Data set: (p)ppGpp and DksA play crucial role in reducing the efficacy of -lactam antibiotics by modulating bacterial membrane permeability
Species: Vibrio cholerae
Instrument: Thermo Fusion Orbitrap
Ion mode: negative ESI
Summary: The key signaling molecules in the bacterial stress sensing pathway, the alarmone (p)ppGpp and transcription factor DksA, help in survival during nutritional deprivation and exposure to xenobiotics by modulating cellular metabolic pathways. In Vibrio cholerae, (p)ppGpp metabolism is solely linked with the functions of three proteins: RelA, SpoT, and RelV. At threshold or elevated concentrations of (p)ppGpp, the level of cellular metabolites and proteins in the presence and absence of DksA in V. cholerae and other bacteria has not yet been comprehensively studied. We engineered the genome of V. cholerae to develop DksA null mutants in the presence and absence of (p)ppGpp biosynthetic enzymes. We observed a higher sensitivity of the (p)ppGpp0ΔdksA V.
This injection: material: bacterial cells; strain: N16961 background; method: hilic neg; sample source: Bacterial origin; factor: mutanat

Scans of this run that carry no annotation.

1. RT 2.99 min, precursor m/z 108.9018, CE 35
ion at 52.950, 75
ion at 62.243, 70
ion at 66.987, 81
ion at 72.770, 100
ion at 81.973, 76

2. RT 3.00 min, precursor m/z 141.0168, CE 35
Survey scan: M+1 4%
ion at 59.014, 100

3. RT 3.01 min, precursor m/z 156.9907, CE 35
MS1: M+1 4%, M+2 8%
ion at 59.014, 100

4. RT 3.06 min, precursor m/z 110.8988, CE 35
ion at 67.030, 100
ion at 68.033, 5

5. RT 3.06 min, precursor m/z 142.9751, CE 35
ion at 59.014, 100
ion at 65.972, 3
ion at 75.102, 2
ion at 81.972, 3
ion at 94.057, 3
ion at 109.934, 2

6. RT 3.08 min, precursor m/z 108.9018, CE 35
ion at 53.060, 50
ion at 75.558, 58
ion at 95.314, 51
ion at 108.901, 100

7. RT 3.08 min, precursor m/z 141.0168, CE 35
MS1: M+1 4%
ion at 59.014, 100

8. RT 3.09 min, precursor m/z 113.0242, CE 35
ion at 56.931, 23
ion at 68.995, 100
ion at 85.076, 27
ion at 87.994, 21

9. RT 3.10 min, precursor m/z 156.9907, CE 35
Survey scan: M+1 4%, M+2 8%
ion at 59.014, 100

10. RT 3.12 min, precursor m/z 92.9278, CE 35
ion at 59.013, 100
ion at 65.014, 76
ion at 90.866, 60

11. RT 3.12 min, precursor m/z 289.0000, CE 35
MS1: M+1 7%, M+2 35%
ion at 82.030, 37
ion at 141.066, 48
ion at 160.985, 60
ion at 165.963, 27
ion at 185.056, 86
ion at 215.067, 100
ion at 262.099, 32

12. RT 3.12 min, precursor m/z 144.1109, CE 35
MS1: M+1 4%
ion at 82.029, 100
ion at 84.981, 39
ion at 117.924, 35
ion at 144.111, 81
